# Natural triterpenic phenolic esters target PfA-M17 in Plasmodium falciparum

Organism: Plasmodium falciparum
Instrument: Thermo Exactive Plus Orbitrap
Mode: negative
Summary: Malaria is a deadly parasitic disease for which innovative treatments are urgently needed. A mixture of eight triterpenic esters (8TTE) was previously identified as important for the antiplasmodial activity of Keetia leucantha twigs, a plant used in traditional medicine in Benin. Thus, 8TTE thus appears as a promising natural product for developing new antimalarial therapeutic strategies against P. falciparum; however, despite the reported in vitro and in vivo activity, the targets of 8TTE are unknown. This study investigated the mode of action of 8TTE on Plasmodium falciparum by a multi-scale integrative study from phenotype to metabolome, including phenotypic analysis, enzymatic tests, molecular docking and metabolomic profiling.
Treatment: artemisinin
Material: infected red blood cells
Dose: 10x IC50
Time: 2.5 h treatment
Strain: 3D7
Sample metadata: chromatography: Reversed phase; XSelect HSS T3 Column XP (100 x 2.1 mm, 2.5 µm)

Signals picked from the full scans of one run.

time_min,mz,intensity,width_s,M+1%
15.41,290.160,1.1e6,6,13
15.41,266.115,6.3e5,7,10
15.41,182.118,4.9e5,7,-
15.42,246.940,3.9e6,5,4
15.43,262.120,4.2e5,9,-
15.45,681.949,4.3e6,6,13
15.45,286.165,1.6e6,10,16
15.46,155.126,8.5e5,8,-
15.46,258.133,4.6e5,10,14
15.47,252.489,3.1e6,6,3
15.47,226.144,2.9e6,8,15
15.47,171.066,1.3e6,6,8
15.47,527.968,1.2e6,11,12
15.47,847.464,4.2e5,4,-
15.48,306.191,3.6e6,7,15
15.49,480.980,3.9e6,6,10
15.50,200.092,1.3e6,4,10
15.50,391.308,5.5e5,15,24
15.50,289.164,2.0e6,10,13
15.50,366.927,6.4e5,7,-
15.50,300.180,5.1e5,8,-
15.51,420.259,1.2e6,11,24
15.51,334.222,4.5e5,28,-
15.51,292.175,4.0e5,9,-
15.52,406.279,1.2e6,7,26
15.52,392.264,8.1e5,10,23
15.52,350.217,5.6e5,8,23
15.52,617.581,4.7e5,6,12
15.52,390.248,4.5e5,12,-
15.52,500.338,4.0e5,4,-
15.53,883.157,2.1e6,4,26
15.53,533.415,2.1e6,5,29
15.53,415.352,1.8e6,21,27
15.53,501.334,1.7e6,5,28
15.53,430.119,1.1e6,9,12
15.55,411.394,7.3e5,8,26
15.55,461.358,4.8e5,23,28
15.56,402.248,7.1e5,11,-
15.57,489.992,2.6e6,6,11
15.57,357.275,4.6e5,24,24
15.57,489.317,4.1e5,5,25
15.58,397.306,2.1e6,12,-
15.58,386.253,1.4e6,6,19
15.58,332.207,8.4e5,6,15
15.58,316.212,5.4e5,13,19
15.58,513.425,4.0e5,6,31
15.59,652.208,4.2e5,6,28
15.61,325.600,5.4e5,5,30
15.61,398.309,5.3e5,12,12
15.62,300.253,2.0e6,9,19
15.62,345.238,1.0e6,25,-
15.63,427.122,4.5e5,6,36
15.67,254.066,4.6e5,5,14
15.68,296.185,2.3e6,6,17
15.68,288.144,6.6e5,8,13
15.69,298.237,3.8e6,9,18
15.71,258.134,5.5e5,8,14
15.73,545.415,4.5e5,12,31
15.75,533.415,1.3e6,9,31
15.79,395.290,1.3e6,11,24
15.81,401.337,1.0e6,22,-
15.82,256.227,3.2e6,7,17
15.82,271.202,1.4e6,7,15
15.82,503.405,5.0e5,6,31
15.82,318.244,4.1e5,8,16
15.83,343.259,1.9e6,9,20
15.85,420.259,1.1e6,11,21
15.86,385.306,4.8e5,14,23
15.87,272.222,2.0e6,7,16
15.97,433.290,5.2e5,8,23
16.01,260.186,6.4e5,18,15
16.02,270.207,3.4e6,8,16
16.03,355.259,9.4e5,9,23
16.03,286.165,9.2e5,9,16
16.04,457.327,5.6e5,6,26
16.04,386.254,4.7e5,8,22
16.05,359.254,2.2e6,10,20
16.05,356.207,9.1e5,8,20
16.05,413.337,4.1e5,12,25
16.06,296.186,4.5e5,11,-
16.07,535.083,6.3e5,6,38
16.08,268.227,1.3e6,9,19
16.08,300.217,1.1e6,10,17
16.09,254.212,1.3e6,6,16
16.09,449.285,5.6e5,5,22
16.09,304.175,4.2e5,9,18
16.12,274.165,3.3e6,8,-
16.18,388.269,1.0e6,10,23
16.18,264.243,7.2e5,13,17
16.18,374.253,7.0e5,10,20
16.18,459.343,4.5e5,12,-
16.19,261.133,2.3e6,6,13
16.20,319.211,3.8e6,6,18
16.21,327.197,5.8e5,5,20
16.23,389.301,6.8e5,8,23
16.24,273.181,9.1e5,8,15
16.25,256.227,1.0e6,9,17
16.25,474.306,3.9e5,7,28
16.26,517.420,1.2e6,11,31
16.27,432.259,1.1e6,6,22
16.28,272.149,5.0e5,9,15
16.28,314.196,1.7e6,8,18
16.28,275.168,5.0e5,10,-
16.29,372.238,5.9e5,6,19
16.29,808.115,5.2e5,6,25
16.29,403.554,4.7e5,6,27
16.29,430.243,4.5e5,5,23
16.34,296.185,7.3e5,8,18
16.34,351.264,7.2e5,8,23
16.34,456.295,4.2e5,8,26
16.36,393.288,5.0e5,15,21
16.36,390.249,4.2e5,11,23
16.37,404.264,2.2e6,11,23
16.37,290.196,8.4e5,14,15
16.39,533.415,1.4e6,8,30
16.40,357.311,3.9e6,16,22
16.40,431.275,1.1e6,6,25
16.40,448.290,4.8e5,6,24
16.41,476.369,2.9e6,8,26
16.41,461.358,4.2e5,12,28
16.42,282.147,2.3e6,10,14
16.42,343.259,2.2e6,13,19
16.42,401.337,7.0e5,16,25
16.43,306.191,8.6e5,9,16
16.43,501.334,7.2e5,6,26
16.43,392.264,4.4e5,13,24
16.44,515.405,9.4e5,15,27
16.44,350.217,7.4e5,10,18
16.44,402.248,5.3e5,13,23
16.46,258.170,3.1e6,8,15
16.46,268.227,2.9e6,8,18
16.46,505.348,9.2e5,6,26
16.46,355.295,6.8e5,13,23
16.46,383.290,4.6e5,33,23
16.47,387.285,1.0e6,9,22
16.47,415.316,4.9e5,30,23
16.48,315.228,4.3e5,15,19
16.49,287.197,4.1e6,9,15
16.49,270.243,1.7e6,8,17
16.49,401.264,7.8e5,7,21
16.49,461.286,6.8e5,6,24
16.51,634.318,1.4e6,8,30
16.51,395.290,4.0e5,15,24
16.54,302.160,4.5e5,9,16
16.55,270.170,6.0e5,9,14
16.56,447.306,1.0e6,8,25
16.56,296.222,5.1e5,8,19
16.59,274.165,2.9e6,9,-
16.59,259.165,1.6e6,11,13
16.59,285.254,8.2e5,12,16
16.59,345.275,6.7e5,14,19
16.63,279.207,5.1e5,7,16
16.63,628.646,4.3e5,9,67
16.65,314.196,1.8e6,8,18
16.67,266.175,5.7e5,8,17
16.68,459.306,2.9e6,6,26
16.68,440.311,6.4e5,6,25
16.68,344.243,4.5e5,9,20
16.69,472.301,4.0e5,6,25
16.69,425.264,6.2e5,5,25
16.71,513.389,4.7e5,6,28
16.73,528.436,8.5e5,9,32
16.74,547.431,2.9e6,9,32
16.74,302.196,7.4e5,26,16
16.75,272.186,8.2e5,14,16
16.76,513.425,4.4e5,7,30
16.77,289.165,9.7e5,14,18
16.77,545.415,8.3e5,6,32
16.79,445.698,1.4e6,7,44
16.79,892.402,5.2e5,6,45
16.80,432.179,1.0e6,6,18
16.83,286.202,5.5e5,9,18
16.84,278.175,9.7e5,8,17
16.85,258.134,6.4e5,8,14
16.85,260.186,3.9e5,9,16
16.87,559.394,8.5e5,10,29
16.87,332.260,6.2e5,7,18
16.88,533.415,5.9e5,7,28
16.90,401.337,7.5e5,12,24
16.90,405.281,4.3e5,17,19
16.91,300.244,4.4e5,3,16
16.92,300.245,5.7e5,7,13
16.92,587.498,4.3e5,6,32
16.93,527.404,4.4e5,7,30
16.94,601.514,2.0e6,7,40
16.94,286.165,1.1e6,9,17
16.95,261.133,1.9e6,8,14
16.95,445.363,5.4e5,8,27
16.96,314.269,5.4e5,9,21
16.97,459.379,3.0e6,7,27
16.97,544.431,7.1e5,7,33
17.00,284.186,2.0e6,7,17
17.00,250.180,5.4e5,7,18
17.01,303.191,4.1e5,16,16
17.04,529.420,3.1e6,7,34
17.04,515.404,5.4e5,9,30
17.06,387.285,1.4e6,9,23
17.06,426.105,4.4e5,8,-
17.08,252.196,8.0e5,7,16
17.08,388.269,5.0e5,18,25
17.09,429.368,4.5e6,14,27
17.09,316.211,2.3e6,11,16
17.09,343.259,1.6e6,11,18
17.09,264.136,7.5e5,13,13
17.10,284.258,7.3e5,11,-
17.11,513.389,3.5e6,9,31
17.11,397.305,3.2e6,11,25
17.11,443.347,1.5e6,10,25
17.11,487.301,7.0e5,6,-
17.13,258.134,3.8e6,6,13
17.15,531.399,6.2e5,10,32
17.15,318.191,6.0e5,9,18
17.16,332.260,1.4e6,13,18
17.16,457.327,5.5e5,11,26
17.16,458.395,4.2e5,8,27
17.17,359.290,3.1e6,11,21
17.17,299.269,1.9e6,10,19
17.21,344.243,4.3e5,10,19
17.22,483.415,1.4e6,6,28
17.22,497.394,1.2e6,7,30
17.22,300.217,6.2e5,10,16
17.22,492.379,4.4e5,7,37
17.23,513.425,4.5e5,7,30
17.24,262.165,5.2e5,6,14
17.24,477.368,4.9e5,6,30
17.25,302.160,8.3e5,8,18
17.25,423.321,5.8e5,7,28
17.27,493.363,6.0e5,8,30
17.28,353.280,1.8e6,6,23
17.28,256.155,1.5e6,8,14
17.28,340.248,5.8e5,7,23
17.29,335.210,6.5e5,14,18
17.30,270.207,8.8e5,12,16
17.30,330.227,4.4e5,37,-
17.30,299.233,6.8e5,16,19
17.30,412.269,4.6e5,5,24
17.31,483.342,4.3e5,6,25
17.32,420.286,6.6e5,6,29
17.33,441.295,2.5e6,8,23
17.33,425.301,8.1e5,9,24
17.33,427.280,6.9e5,6,22
17.34,339.300,6.6e5,23,24
17.34,271.238,3.9e5,13,-
17.35,512.369,2.4e6,7,31
17.35,552.436,1.6e6,7,32
17.35,371.254,5.2e5,8,23
17.35,529.011,4.6e5,5,21
17.36,399.321,2.6e6,12,25
17.36,425.265,2.1e6,5,25
17.36,459.306,1.2e6,9,26
17.37,545.342,3.3e6,5,30
17.37,332.207,2.5e6,8,17
17.38,368.183,5.6e5,8,17
17.40,491.311,8.4e5,5,37
17.41,278.175,1.9e6,6,17
17.41,338.196,1.2e6,7,19
17.42,260.149,1.4e6,6,13
17.42,422.301,9.5e5,6,26
17.43,353.280,3.6e6,6,22
17.44,453.441,4.4e5,8,30
17.46,296.185,1.3e6,7,19
17.49,428.311,7.6e5,8,24
17.51,275.025,4.2e6,5,11
17.51,314.196,2.4e6,7,18
17.51,401.337,9.6e5,14,-
17.52,274.201,2.7e6,9,15
17.52,284.258,1.2e6,9,19
17.52,266.212,7.0e5,7,18
17.53,485.431,9.7e5,5,28
17.53,457.400,5.8e5,8,29
17.53,356.207,4.9e5,9,21
17.54,332.260,1.9e6,7,17
17.54,499.410,4.3e6,5,32
17.54,429.368,1.2e6,7,25
17.54,517.420,4.7e5,7,29
17.54,331.264,4.7e5,7,11
17.55,316.212,2.3e6,8,18
17.56,284.186,3.5e6,6,16
17.56,310.238,5.1e5,6,20
17.59,282.243,2.0e6,6,18
17.59,369.275,6.2e5,7,20
17.60,294.243,4.4e5,6,18
17.61,385.306,1.7e6,10,22
17.63,383.290,8.3e5,11,23
17.63,529.420,6.1e5,5,38
17.63,600.494,5.1e5,5,32
17.63,547.431,4.9e5,5,27
17.64,543.400,1.3e6,5,30
17.64,458.275,4.8e5,6,28
17.64,601.514,4.6e5,4,41
17.65,270.207,1.1e6,12,16
17.65,302.160,5.5e5,8,15
17.65,516.389,5.1e5,4,28
17.66,278.115,5.0e5,7,13
17.67,527.405,4.2e6,5,30
17.67,272.186,3.6e6,2,-
17.67,459.306,1.7e6,7,25
17.67,253.155,7.0e5,6,19
17.67,452.312,6.7e5,5,-
17.67,483.306,5.5e5,14,-
17.67,552.436,3.9e5,7,30
17.68,350.919,2.5e6,166,3
17.68,526.384,2.3e6,8,29
17.68,439.280,1.8e6,6,24
17.68,441.332,1.4e6,7,27
17.68,436.317,1.3e6,6,27
17.68,566.452,1.2e6,8,31
17.68,442.280,1.1e6,5,25
17.68,471.342,7.7e5,7,26
17.68,540.364,5.1e5,7,34
17.69,288.162,2.1e6,6,-
17.69,308.147,1.5e6,7,14
17.69,522.353,9.3e5,6,27
17.69,636.493,7.2e5,6,38
17.69,358.259,6.5e5,6,14
17.69,454.326,5.9e5,8,25
17.69,511.337,4.0e5,10,22
17.70,385.270,2.2e6,8,21
17.70,475.277,1.8e6,5,26
17.70,424.090,1.2e6,7,15
17.70,262.120,4.8e5,6,14
17.70,287.165,4.6e5,6,-
17.71,473.321,3.6e6,8,25
17.71,457.327,2.3e6,7,24
17.71,306.191,2.1e6,18,15
17.71,441.296,8.6e5,12,26
17.71,400.233,8.2e5,8,20
17.71,331.172,8.0e5,8,-
17.71,578.415,6.9e5,5,33
17.71,467.311,6.7e5,6,27
17.71,425.301,6.2e5,7,27
17.71,402.248,5.0e5,11,24
17.71,413.350,4.9e5,6,-
17.72,351.264,1.5e6,7,24
17.72,580.431,6.7e5,6,37
17.72,386.254,6.1e5,8,23
17.72,559.358,4.5e5,10,35
17.72,434.301,4.4e5,7,34
17.72,485.322,4.2e5,10,-
17.72,423.285,1.6e6,5,26
17.72,525.353,9.3e5,10,-
17.72,515.332,7.5e5,10,29
17.73,300.217,9.6e5,9,17
17.73,470.322,6.9e5,7,27
17.73,513.353,6.6e5,6,28
17.73,564.436,5.1e5,9,36
17.73,523.337,4.6e5,10,-
17.73,497.322,4.6e5,10,28
17.73,438.285,3.9e5,8,-
17.78,258.170,2.5e6,8,12
17.78,332.169,2.3e6,12,12
17.78,515.295,1.0e6,6,28
17.78,456.343,8.4e5,7,24
17.78,368.243,6.8e5,7,22
17.78,488.285,6.5e5,6,25
17.78,491.311,5.3e5,6,29
17.78,517.311,5.2e5,6,28
17.78,460.254,4.5e5,4,-
17.79,308.126,3.0e6,7,14
17.79,531.327,4.5e5,5,30
17.80,502.348,1.7e6,5,29
17.80,264.160,1.0e6,6,15
17.81,432.259,1.1e6,6,20
17.81,271.154,1.0e6,9,16
17.81,324.181,7.4e5,7,18
17.81,344.243,7.1e5,7,20
17.81,458.359,6.6e5,6,24
17.81,485.286,6.2e5,7,28
17.81,468.343,4.3e5,9,26
17.82,268.155,8.3e5,7,15
17.82,446.238,5.4e5,7,25
17.83,300.181,5.6e5,22,18
17.84,510.389,5.6e5,10,30
17.86,260.149,1.5e6,5,13
17.86,501.317,8.1e5,6,30
17.87,401.337,1.7e6,10,23
17.87,270.134,1.1e6,5,12
17.87,282.207,1.1e6,7,19
17.87,509.358,4.0e5,6,33
17.89,343.259,2.4e6,12,21
17.90,282.243,1.1e6,6,21
17.90,571.358,8.3e5,6,37
17.90,353.280,2.7e6,10,22
17.90,573.410,1.9e6,12,33
17.90,320.206,4.1e5,8,-
17.91,411.321,5.4e5,8,23
17.91,345.275,4.9e5,19,-
17.92,533.415,1.6e6,5,28
17.92,597.410,1.1e6,4,29
17.92,547.431,8.7e5,6,30
17.92,406.277,8.0e5,6,21
17.93,529.420,1.5e6,13,-
17.93,599.462,1.2e6,5,33
17.93,601.514,1.0e6,4,40
17.93,362.271,6.1e5,6,-
17.93,581.451,5.4e5,8,29
17.93,545.415,5.2e5,5,28
17.93,459.379,4.8e5,7,32
17.94,360.238,7.5e5,9,17
17.94,530.404,4.5e5,5,-
